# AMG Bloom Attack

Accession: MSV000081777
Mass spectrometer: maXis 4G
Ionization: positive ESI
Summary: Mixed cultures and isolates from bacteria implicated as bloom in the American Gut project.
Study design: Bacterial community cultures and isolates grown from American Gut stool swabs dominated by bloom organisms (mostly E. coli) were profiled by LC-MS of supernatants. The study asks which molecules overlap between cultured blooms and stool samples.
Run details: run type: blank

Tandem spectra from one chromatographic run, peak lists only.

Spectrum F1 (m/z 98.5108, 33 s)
(76.997,4%)
(77.996,9%)
(82.996,5%)
(87.003,100%)
(87.085,3%)
(90.926,4%)
(96.008,50%)

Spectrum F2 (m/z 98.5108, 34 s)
(87.003,100%)
(96.009,63%)

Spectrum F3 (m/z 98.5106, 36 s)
(78.001,7%)
(87.003,100%)
(88.092,4%)
(96.007,55%)

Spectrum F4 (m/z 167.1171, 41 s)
(84.959,20%)
(102.970,17%)
(109.071,7%)
(113.104,9%)
(116.051,6%)
(124.101,7%)
(125.985,6%)
(134.966,8%)
(139.124,8%)
(141.107,10%)
(143.982,3%)
(145.016,7%)
(162.006,5%)
(167.115,100%)

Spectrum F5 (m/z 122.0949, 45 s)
(78.028,7%)
(95.049,8%)
(98.938,9%)
(105.069,100%)

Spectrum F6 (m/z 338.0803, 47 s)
(81.034,16%)
(84.961,10%)
(86.086,9%)
(125.130,12%)
(126.046,9%)
(129.037,12%)
(133.970,14%)
(141.014,12%)
(154.074,11%)
(156.139,13%)
(167.111,9%)
(179.122,9%)
(181.008,9%)
(195.015,9%)
(211.158,12%)
(221.946,10%)
(224.084,11%)
(233.057,13%)
(239.049,9%)
(262.990,11%)
(292.881,14%)
(297.348,15%)
(303.127,9%)
(309.081,11%)
(312.087,9%)
(315.061,100%)
(317.057,9%)
(331.114,33%)

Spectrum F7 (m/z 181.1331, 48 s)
(85.027,6%)
(90.943,15%)
(97.969,8%)
(100.937,7%)
(112.111,7%)
(113.962,29%)
(120.082,9%)
(125.069,6%)
(128.918,6%)
(130.962,12%)
(138.072,13%)
(138.970,6%)
(141.958,31%)
(146.988,11%)
(147.966,6%)
(148.977,9%)
(152.125,6%)
(153.140,16%)
(155.115,8%)
(157.069,7%)
(157.974,17%)
(159.969,100%)
(160.013,9%)
(162.055,6%)
(163.089,13%)
(177.960,7%)
(177.986,11%)
(181.133,21%)

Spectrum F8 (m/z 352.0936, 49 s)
(140.062,13%)
(151.044,9%)
(153.067,9%)
(155.072,10%)
(155.960,11%)
(165.088,9%)
(185.021,8%)
(215.002,11%)
(227.000,9%)
(263.049,9%)
(271.063,11%)
(279.027,9%)
(284.050,9%)
(285.111,10%)
(286.094,10%)
(287.057,14%)
(287.966,9%)
(292.129,17%)
(299.063,12%)
(302.053,12%)
(303.112,10%)
(317.079,11%)
(328.085,15%)
(329.079,100%)
(330.096,12%)
(331.117,11%)
(350.259,11%)
(352.088,11%)

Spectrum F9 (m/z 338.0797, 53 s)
(84.958,22%)
(97.099,12%)
(102.967,15%)
(128.986,18%)
(131.071,14%)
(154.067,13%)
(191.017,14%)
(195.105,15%)
(198.956,12%)
(211.154,23%)
(253.970,13%)
(261.016,16%)
(266.290,13%)
(267.042,13%)
(277.103,23%)
(288.934,16%)
(297.058,29%)
(303.305,17%)
(309.071,12%)
(313.106,30%)
(314.066,15%)
(315.064,100%)
(315.133,14%)
(316.062,33%)
(331.099,28%)
(331.134,14%)
(331.185,12%)
(333.080,28%)

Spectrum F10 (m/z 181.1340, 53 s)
(77.038,7%)
(88.930,18%)
(90.947,21%)
(98.979,11%)
(108.953,8%)
(113.963,13%)
(121.070,9%)
(123.043,8%)
(123.091,11%)
(124.950,15%)
(127.018,9%)
(129.980,14%)
(130.950,9%)
(131.972,30%)
(135.086,9%)
(138.059,17%)
(138.079,11%)
(139.965,11%)
(140.066,10%)
(141.956,43%)
(147.966,8%)
(153.137,38%)
(155.117,19%)
(157.975,8%)
(159.968,100%)
(165.100,17%)
(177.976,21%)
(181.136,36%)

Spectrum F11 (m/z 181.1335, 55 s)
(88.921,6%)
(88.965,5%)
(97.972,18%)
(110.058,6%)
(112.048,6%)
(113.959,10%)
(115.044,12%)
(118.938,7%)
(122.082,8%)
(122.952,8%)
(123.089,8%)
(125.959,6%)
(130.960,12%)
(131.974,18%)
(132.949,7%)
(133.951,11%)
(134.959,5%)
(137.025,7%)
(139.966,9%)
(141.957,100%)
(153.138,20%)
(153.939,8%)
(155.117,10%)
(159.969,64%)
(164.082,7%)
(164.986,6%)
(177.979,19%)
(181.134,33%)

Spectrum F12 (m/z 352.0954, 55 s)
(105.933,8%)
(124.075,10%)
(126.077,11%)
(129.957,11%)
(144.955,13%)
(148.978,15%)
(158.999,13%)
(159.970,10%)
(181.032,9%)
(185.045,13%)
(187.102,10%)
(188.010,9%)
(198.933,15%)
(203.056,12%)
(209.128,10%)
(223.026,9%)
(241.027,9%)
(243.009,12%)
(243.986,12%)
(255.987,13%)
(258.992,10%)
(267.096,13%)
(285.091,24%)
(311.068,11%)
(329.039,20%)
(329.080,100%)
(331.097,9%)
(344.835,14%)

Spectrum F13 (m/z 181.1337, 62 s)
(87.948,8%)
(88.950,8%)
(90.947,31%)
(91.054,7%)
(98.947,7%)
(99.949,19%)
(106.941,10%)
(113.964,41%)
(116.985,7%)
(117.958,18%)
(118.944,8%)
(125.960,10%)
(129.976,7%)
(132.944,7%)
(134.086,9%)
(138.076,9%)
(139.962,8%)
(141.959,35%)
(148.979,8%)
(153.137,15%)
(155.116,21%)
(157.973,13%)
(159.969,100%)
(164.982,10%)
(166.075,11%)
(175.992,7%)
(176.978,8%)
(177.977,18%)

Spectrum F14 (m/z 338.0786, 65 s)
(84.958,29%)
(85.101,11%)
(97.062,14%)
(114.966,13%)
(165.102,13%)
(169.990,11%)
(188.013,14%)
(193.087,13%)
(197.153,13%)
(208.995,14%)
(222.072,13%)
(228.986,11%)
(237.044,13%)
(253.027,14%)
(257.992,11%)
(295.089,12%)
(296.746,14%)
(297.054,19%)
(298.060,12%)
(299.060,11%)
(303.115,15%)
(313.077,18%)
(314.077,12%)
(315.062,100%)
(315.125,14%)
(317.103,26%)
(331.124,20%)
(336.130,12%)

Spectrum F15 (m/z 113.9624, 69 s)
(89.951,12%)
(90.947,100%)
(100.940,30%)
(111.012,12%)
(113.963,69%)

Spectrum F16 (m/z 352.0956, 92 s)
(85.100,16%)
(99.968,11%)
(118.940,11%)
(125.067,11%)
(159.967,10%)
(160.004,10%)
(182.948,11%)
(184.997,22%)
(185.979,13%)
(202.106,14%)
(211.145,10%)
(213.045,9%)
(214.999,12%)
(232.967,10%)
(239.068,13%)
(257.992,11%)
(268.066,11%)
(269.086,11%)
(276.893,11%)
(280.001,16%)
(289.046,13%)
(297.065,10%)
(301.080,14%)
(313.088,11%)
(329.078,100%)
(330.073,12%)
(331.136,16%)
(344.876,11%)

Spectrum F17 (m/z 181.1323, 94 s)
(80.049,8%)
(84.012,9%)
(89.941,14%)
(90.944,9%)
(95.973,16%)
(98.975,11%)
(100.944,18%)
(106.941,9%)
(110.040,9%)
(112.062,10%)
(112.957,20%)
(113.963,31%)
(131.956,8%)
(131.973,18%)
(135.094,8%)
(138.077,23%)
(141.958,68%)
(147.055,11%)
(148.973,9%)
(149.981,9%)
(153.137,33%)
(155.109,9%)
(157.974,16%)
(159.968,100%)
(164.067,9%)
(177.078,9%)
(178.077,9%)
(181.133,47%)

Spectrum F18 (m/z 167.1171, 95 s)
(76.932,13%)
(83.059,11%)
(84.959,64%)
(121.978,10%)
(122.062,8%)
(125.096,10%)
(139.086,6%)
(139.124,7%)
(141.102,18%)
(143.999,6%)
(149.007,5%)
(149.097,11%)
(150.089,8%)
(162.005,5%)
(167.117,100%)

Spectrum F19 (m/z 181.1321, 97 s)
(82.061,9%)
(90.948,17%)
(97.969,10%)
(99.951,11%)
(100.942,8%)
(111.969,8%)
(113.963,41%)
(117.954,9%)
(120.078,9%)
(130.963,14%)
(131.970,11%)
(136.068,11%)
(136.949,11%)
(138.063,12%)
(138.079,10%)
(140.069,10%)
(141.958,63%)
(148.973,30%)
(152.117,10%)
(153.137,17%)
(155.079,8%)
(155.115,10%)
(157.971,17%)
(159.968,100%)
(160.136,8%)
(163.938,9%)
(169.052,8%)
(177.976,19%)

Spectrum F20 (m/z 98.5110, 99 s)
(87.001,20%)
(90.941,12%)
(96.008,100%)

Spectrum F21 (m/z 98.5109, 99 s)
(77.998,8%)
(80.012,6%)
(87.004,100%)
(96.008,74%)

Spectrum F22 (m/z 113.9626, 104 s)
(89.938,5%)
(90.946,100%)
(100.941,19%)
(108.956,9%)
(113.964,28%)

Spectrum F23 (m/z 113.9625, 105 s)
(90.946,100%)
(100.946,7%)
(104.030,11%)
(108.958,19%)
(113.963,95%)

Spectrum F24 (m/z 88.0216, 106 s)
(85.656,84%)
(86.007,100%)

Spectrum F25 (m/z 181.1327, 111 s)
(88.952,5%)
(90.946,10%)
(99.948,6%)
(106.943,5%)
(107.946,12%)
(112.958,6%)
(113.968,18%)
(125.960,18%)
(131.061,7%)
(131.979,12%)
(133.074,8%)
(135.064,6%)
(135.094,5%)
(138.087,8%)
(139.089,8%)
(140.960,7%)
(141.955,27%)
(148.977,7%)
(152.093,11%)
(153.138,12%)
(157.968,15%)
(159.968,100%)
(163.086,14%)
(163.936,8%)
(164.068,10%)
(164.984,7%)
(177.978,14%)
(181.133,36%)

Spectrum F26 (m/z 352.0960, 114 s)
(100.940,11%)
(116.933,11%)
(122.081,15%)
(153.010,9%)
(153.976,10%)
(164.977,9%)
(176.002,9%)
(182.901,10%)
(190.008,8%)
(199.079,11%)
(207.991,10%)
(211.019,13%)
(221.040,9%)
(237.023,9%)
(253.125,9%)
(269.122,9%)
(283.074,11%)
(285.044,16%)
(285.096,29%)
(288.972,12%)
(311.066,12%)
(326.907,10%)
(327.127,9%)
(329.076,100%)
(329.116,12%)
(330.081,44%)
(339.223,12%)
(352.100,8%)

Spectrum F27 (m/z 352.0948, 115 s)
(84.957,8%)
(125.070,14%)
(125.106,11%)
(141.148,8%)
(143.933,10%)
(164.944,9%)
(170.017,9%)
(187.018,13%)
(188.016,7%)
(202.967,16%)
(208.004,9%)
(224.102,10%)
(238.032,12%)
(254.045,10%)
(259.043,10%)
(262.910,16%)
(270.054,10%)
(271.094,7%)
(277.017,9%)
(281.065,9%)
(285.076,11%)
(287.043,7%)
(287.132,16%)
(289.049,21%)
(307.000,8%)
(313.106,7%)
(329.078,100%)
(331.120,7%)

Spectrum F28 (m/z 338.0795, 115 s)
(84.958,22%)
(124.120,12%)
(139.084,10%)
(141.983,11%)
(153.044,10%)
(154.068,9%)
(166.988,8%)
(181.131,9%)
(200.954,10%)
(217.014,8%)
(221.876,11%)
(235.024,8%)
(242.982,13%)
(255.031,10%)
(268.031,9%)
(269.059,16%)
(285.078,9%)
(285.122,17%)
(286.118,9%)
(297.063,13%)
(300.262,9%)
(303.118,16%)
(313.069,19%)
(313.108,15%)
(315.064,100%)
(316.065,10%)
(331.116,24%)
(335.972,13%)

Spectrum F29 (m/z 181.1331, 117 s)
(90.945,22%)
(100.945,7%)
(108.066,7%)
(108.955,7%)
(113.012,9%)
(113.963,33%)
(114.062,8%)
(123.091,12%)
(124.951,5%)
(127.123,8%)
(129.979,8%)
(130.968,16%)
(139.963,6%)
(141.954,12%)
(145.054,12%)
(145.073,7%)
(153.133,18%)
(154.017,8%)
(155.098,6%)
(155.118,23%)
(157.969,6%)
(159.968,100%)
(163.089,6%)
(163.111,7%)
(163.964,8%)
(164.929,7%)
(164.989,7%)
(181.137,63%)

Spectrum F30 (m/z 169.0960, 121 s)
(84.963,6%)
(90.946,7%)
(91.058,10%)
(97.948,5%)
(121.080,8%)
(126.082,8%)
(140.123,8%)
(143.111,11%)
(145.055,11%)
(145.971,13%)
(150.052,7%)
(151.072,9%)
(155.063,11%)
(165.981,10%)
(166.070,27%)
(169.098,100%)

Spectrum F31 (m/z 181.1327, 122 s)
(88.958,6%)
(90.946,9%)
(97.970,5%)
(106.941,5%)
(110.957,6%)
(113.961,17%)
(115.942,6%)
(120.063,4%)
(120.909,7%)
(121.061,6%)
(127.124,4%)
(129.958,6%)
(131.977,8%)
(134.941,4%)
(138.061,10%)
(138.115,6%)
(139.966,4%)
(140.073,10%)
(141.958,57%)
(144.007,5%)
(153.061,6%)
(153.137,26%)
(157.971,15%)
(159.967,100%)
(166.073,6%)
(169.059,6%)
(177.979,9%)
(181.136,31%)

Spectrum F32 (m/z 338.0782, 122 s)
(112.974,8%)
(141.993,14%)
(151.051,11%)
(166.994,9%)
(167.108,11%)
(172.976,8%)
(174.040,9%)
(177.004,9%)
(193.978,8%)
(197.002,11%)
(200.019,12%)
(205.024,10%)
(216.884,11%)
(238.972,10%)
(253.056,9%)
(268.267,11%)
(271.076,29%)
(295.098,7%)
(296.074,10%)
(305.141,9%)
(313.106,28%)
(315.066,100%)
(316.060,12%)
(319.060,9%)
(319.285,9%)
(327.990,11%)
(331.116,43%)
(333.059,11%)

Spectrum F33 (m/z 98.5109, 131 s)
(87.003,100%)
(87.155,11%)
(90.950,16%)
(96.009,59%)
(98.509,45%)

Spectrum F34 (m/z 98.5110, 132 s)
(81.993,4%)
(87.001,47%)
(90.942,11%)
(96.010,100%)

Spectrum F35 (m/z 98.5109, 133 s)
(80.010,8%)
(87.001,100%)
(87.085,10%)
(88.955,7%)
(95.010,8%)
(96.008,34%)

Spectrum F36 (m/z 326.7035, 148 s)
(84.043,26%)
(85.059,14%)
(85.097,14%)
(87.092,16%)
(88.035,17%)
(115.100,15%)
(130.046,20%)
(147.071,29%)
(151.129,12%)
(159.954,11%)
(169.138,17%)
(185.166,57%)
(189.947,12%)
(191.148,23%)
(199.105,12%)
(206.884,11%)
(213.156,19%)
(214.116,13%)
(227.106,21%)
(235.071,14%)
(239.044,14%)
(244.128,100%)
(276.140,14%)
(277.172,17%)
(285.280,20%)
(297.067,17%)
(305.031,34%)
(310.209,33%)

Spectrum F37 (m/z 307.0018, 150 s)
(86.964,12%)
(104.049,7%)
(108.042,8%)
(122.073,9%)
(129.098,11%)
(134.064,9%)
(136.957,9%)
(138.045,8%)
(152.078,10%)
(158.997,8%)
(172.955,8%)
(189.085,16%)
(197.070,16%)
(199.073,15%)
(204.998,9%)
(207.014,9%)
(207.127,11%)
(214.072,14%)
(217.015,27%)
(229.055,9%)
(231.957,9%)
(239.067,19%)
(249.092,10%)
(252.146,14%)
(261.031,16%)
(263.076,11%)
(269.033,9%)
(306.998,100%)

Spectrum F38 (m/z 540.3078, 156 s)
(86.093,28%)
(115.084,15%)
(155.119,22%)
(167.117,20%)
(179.026,17%)
(183.152,25%)
(200.138,89%)
(201.143,16%)
(211.147,18%)
(215.108,15%)
(215.140,100%)
(228.140,27%)
(234.211,16%)
(251.068,15%)
(282.752,15%)
(303.119,15%)
(316.182,16%)
(319.708,19%)
(329.046,16%)
(340.122,17%)
(418.233,23%)
(442.985,16%)
(451.480,16%)
(497.162,21%)
(498.187,15%)
(499.158,24%)
(507.504,21%)
(516.193,16%)

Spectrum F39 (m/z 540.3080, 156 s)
(86.094,45%)
(141.103,10%)
(155.083,20%)
(183.107,17%)
(185.983,12%)
(200.141,48%)
(207.059,11%)
(215.137,100%)
(228.137,41%)
(238.976,11%)
(246.919,13%)
(260.012,14%)
(265.999,11%)
(285.113,22%)
(305.039,17%)
(310.677,17%)
(320.679,12%)
(325.182,36%)
(329.120,13%)
(347.194,11%)
(417.735,22%)
(418.260,12%)
(424.239,12%)
(442.512,18%)
(490.955,15%)
(497.157,12%)
(498.499,17%)
(537.298,15%)

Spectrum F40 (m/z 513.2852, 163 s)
(84.042,16%)
(101.069,17%)
(120.070,12%)
(126.053,17%)
(131.000,11%)
(134.996,12%)
(171.148,59%)
(199.141,39%)
(200.147,10%)
(209.085,12%)
(217.133,16%)
(227.009,10%)
(245.116,100%)
(246.120,25%)
(292.162,20%)
(301.037,13%)
(303.041,10%)
(319.051,55%)
(321.095,11%)
(338.081,12%)
(342.180,20%)
(344.934,12%)
(391.923,10%)
(396.707,17%)
(403.791,10%)
(455.238,12%)
(472.288,13%)
(510.327,11%)

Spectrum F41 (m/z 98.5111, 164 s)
(74.937,5%)
(87.002,100%)
(96.006,41%)

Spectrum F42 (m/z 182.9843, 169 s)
(77.005,9%)
(86.093,16%)
(87.942,9%)
(95.015,13%)
(97.968,18%)
(108.915,9%)
(112.028,14%)
(112.112,15%)
(113.963,37%)
(114.952,13%)
(116.937,11%)
(122.068,17%)
(123.094,22%)
(124.078,14%)
(127.043,14%)
(136.104,10%)
(138.055,11%)
(140.014,15%)
(140.074,9%)
(141.958,100%)
(142.959,24%)
(148.977,13%)
(155.116,39%)
(155.146,10%)
(159.968,77%)
(164.112,11%)
(165.103,19%)
(179.107,11%)

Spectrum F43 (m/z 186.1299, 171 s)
(75.024,11%)
(85.027,6%)
(97.031,10%)
(114.090,8%)
(126.028,8%)
(127.037,12%)
(127.095,15%)
(128.952,12%)
(130.069,12%)
(134.012,8%)
(139.077,9%)
(140.102,14%)
(140.142,13%)
(145.105,9%)
(149.011,11%)
(161.071,37%)
(163.114,100%)
(164.109,10%)
(164.982,12%)
(166.050,14%)
(167.122,8%)
(171.043,14%)
(173.080,18%)
(177.067,11%)
(181.126,30%)
(181.951,8%)
(184.089,15%)
(186.126,17%)

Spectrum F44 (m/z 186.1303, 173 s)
(79.019,22%)
(86.096,26%)
(87.096,12%)
(95.015,14%)
(108.086,14%)
(114.952,13%)
(121.070,13%)
(123.014,16%)
(137.070,14%)
(143.059,7%)
(143.956,19%)
(145.097,7%)
(148.039,14%)
(156.032,7%)
(161.075,20%)
(163.002,14%)
(163.115,100%)
(163.962,13%)
(164.028,11%)
(164.120,13%)
(164.988,8%)
(167.024,14%)
(167.122,18%)
(172.099,9%)
(175.112,13%)
(181.119,37%)
(182.118,12%)
(184.084,8%)

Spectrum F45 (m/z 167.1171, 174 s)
(84.959,50%)
(98.061,13%)
(102.970,21%)
(116.964,12%)
(119.949,23%)
(123.096,16%)
(124.063,15%)
(125.986,37%)
(131.000,13%)
(135.002,8%)
(137.109,22%)
(139.079,19%)
(139.120,100%)
(143.992,16%)
(145.996,17%)
(147.080,16%)
(149.108,9%)
(150.096,10%)

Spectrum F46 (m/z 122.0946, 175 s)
(103.051,6%)
(105.069,100%)
(106.072,6%)
(113.964,4%)
(122.092,36%)

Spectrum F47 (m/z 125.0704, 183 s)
(82.065,10%)
(84.956,14%)
(97.076,17%)
(102.971,11%)
(112.039,6%)
(125.070,100%)

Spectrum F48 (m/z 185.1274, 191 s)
(97.967,14%)
(112.076,18%)
(114.092,28%)
(116.071,22%)
(116.968,12%)
(125.068,27%)
(126.092,15%)
(128.937,15%)
(137.070,17%)
(139.076,18%)
(140.109,24%)
(148.996,13%)
(152.066,16%)
(154.938,16%)
(156.123,25%)
(163.114,15%)
(167.019,21%)
(169.120,19%)
(170.071,13%)
(172.977,34%)
(173.043,15%)
(176.054,23%)
(179.982,15%)
(180.018,19%)
(181.118,36%)
(181.973,20%)
(182.076,20%)
(185.124,100%)

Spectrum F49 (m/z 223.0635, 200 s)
(116.932,25%)
(118.996,26%)
(119.033,24%)
(140.951,23%)
(147.997,30%)
(148.955,13%)
(149.019,22%)
(149.045,24%)
(151.028,33%)
(157.947,28%)
(158.970,29%)
(159.938,29%)
(168.980,21%)
(169.125,20%)
(177.046,16%)
(177.118,30%)
(178.123,21%)
(179.117,22%)
(189.045,37%)
(190.996,44%)
(196.062,34%)
(207.037,59%)
(207.066,20%)
(207.112,23%)
(209.011,100%)
(210.009,41%)
(211.002,30%)
(223.063,39%)

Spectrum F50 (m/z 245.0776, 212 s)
(98.057,11%)
(120.079,32%)
(153.055,12%)
(154.077,35%)
(156.054,11%)
(158.973,13%)
(168.957,11%)
(173.006,11%)
(185.130,9%)
(196.013,11%)
(197.026,13%)
(203.030,6%)
(203.088,5%)
(205.028,13%)
(217.135,8%)
(245.080,100%)

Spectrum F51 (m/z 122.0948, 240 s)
(77.038,9%)
(79.017,11%)
(95.058,16%)
(105.069,100%)
(113.955,9%)
(122.096,48%)
